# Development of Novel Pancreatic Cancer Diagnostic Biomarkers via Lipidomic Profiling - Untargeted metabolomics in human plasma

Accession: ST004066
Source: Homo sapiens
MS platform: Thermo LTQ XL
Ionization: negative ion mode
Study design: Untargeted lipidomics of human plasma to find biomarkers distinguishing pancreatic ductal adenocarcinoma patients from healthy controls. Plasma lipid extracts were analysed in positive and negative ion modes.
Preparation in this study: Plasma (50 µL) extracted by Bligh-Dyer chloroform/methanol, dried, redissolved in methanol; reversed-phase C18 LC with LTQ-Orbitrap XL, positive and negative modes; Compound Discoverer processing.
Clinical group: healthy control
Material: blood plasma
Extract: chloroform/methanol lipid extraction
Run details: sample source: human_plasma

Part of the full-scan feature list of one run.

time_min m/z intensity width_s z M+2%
1.17 225.1 2.0e6 12 - -
1.18 179.1 2.5e6 12 - -
1.18 129.0 2.9e5 4 - -
1.20 113.0 3.4e6 8 - -
1.20 89.0 1.1e6 8 - -
1.21 269.1 9.2e5 14 - -
1.21 157.0 7.4e5 8 - -
1.21 181.0 5.0e5 7 - -
1.21 249.0 3.7e5 5 - -
1.25 147.0 6.5e5 8 - -
1.28 167.0 2.7e5 5 - -
1.28 187.0 2.7e5 2 - -
1.30 150.9 4.5e5 18 - -
1.30 210.8 2.4e5 15 - -
1.30 208.8 1.9e5 3 - -
1.31 94.9 7.8e5 7 - -
1.31 152.9 4.2e5 18 - -
1.31 108.9 2.0e5 2 - -
1.33 129.1 7.6e5 5 - -
1.33 367.2 5.4e5 3 - -
1.34 164.8 2.9e5 39 - -
1.36 197.8 7.9e5 25 - -
1.36 195.8 5.8e5 37 - -
1.39 199.8 3.4e5 25 - -
1.53 160.8 9.4e5 25 - -
1.53 162.8 8.9e5 40 - -
1.55 154.9 1.4e5 19 - -
1.66 410.2 3.6e6 17 1 -
1.66 412.2 1.1e6 17 1 -
1.73 374.2 4.3e5 11 - -
1.74 420.2 3.3e6 11 1 -
1.76 91.0 1.2e6 3 - -
1.76 239.1 5.1e5 7 - -
1.81 154.9 1.4e5 29 - -
1.87 269.8 1.2e5 4 - -
1.90 344.0 1.3e5 36 - -
1.91 187.0 1.3e5 54 - -
2.03 293.2 9.0e5 9 1 -
2.03 191.1 4.6e5 7 - -
2.03 329.2 3.2e5 9 - -
2.10 257.8 3.5e5 25 - -
2.10 255.8 3.4e5 27 - -
2.10 219.8 2.3e5 22 - -
2.10 213.0 2.2e5 101 - -
2.10 221.8 1.6e5 14 - -
2.10 91.0 1.4e6 3 - -
2.10 103.0 6.7e5 27 - -
2.10 105.0 2.4e5 54 - -
2.10 164.9 2.3e5 59 - -
2.22 337.2 8.6e4 6 - -
2.22 97.0 8.4e4 16 - -
2.23 333.2 8.3e4 3 - -
2.28 91.0 7.8e5 8 - -
2.31 232.9 7.6e4 44 - -
2.32 170.9 1.3e5 52 - -
2.32 169.0 9.9e4 100 - -
2.41 91.0 7.1e5 4 - -
2.43 267.1 2.9e5 6 - -
2.51 97.0 7.4e4 6 - -
2.54 481.3 1.2e5 6 - -
2.54 119.9 5.1e4 9 - -
2.61 265.1 1.3e5 10 - -
2.64 242.9 1.1e5 47 - -
2.68 233.2 2.5e5 8 - -
2.76 175.0 2.7e5 63 - -
2.76 181.0 2.1e5 34 - -
2.76 238.9 9.6e4 48 - -
2.76 159.0 7.4e4 38 - -
2.76 250.2 6.4e4 3 - -
2.76 215.2 6.3e4 5 - -
2.76 228.9 5.4e4 4 - -
2.83 229.2 5.3e4 9 - -
2.88 321.2 5.0e4 4 - -
2.94 475.3 6.5e4 2 - -
2.96 113.0 1.2e6 83 - -
2.96 91.0 5.6e5 8 - -
2.96 311.2 1.5e5 13 - -
2.98 471.3 6.7e4 3 - -
3.09 391.3 6.3e6 6 1 3
3.09 427.3 1.4e6 5 1 -
3.09 429.3 4.5e5 5 1 -
3.09 459.3 3.8e5 7 1 -
3.09 449.3 2.3e5 8 - -
3.09 454.3 1.5e5 5 - -
3.12 437.3 1.2e5 9 - -
3.18 293.2 1.9e5 7 - -
3.18 325.2 1.8e5 12 - -
3.18 242.9 8.0e4 19 - -
3.18 238.9 8.0e4 21 - -
3.18 170.9 7.7e4 18 - -
3.18 241.2 7.6e4 3 - -
3.18 159.0 5.4e4 23 - -
3.19 250.1 6.3e5 7 - -
3.22 251.1 1.0e5 5 - -
3.23 376.2 8.1e4 4 - -
3.32 323.2 5.7e5 5 - -
3.32 313.1 3.5e5 5 - -
3.32 277.2 1.5e5 5 - -
3.32 315.1 1.4e5 5 - -
3.35 229.2 1.2e5 12 - -
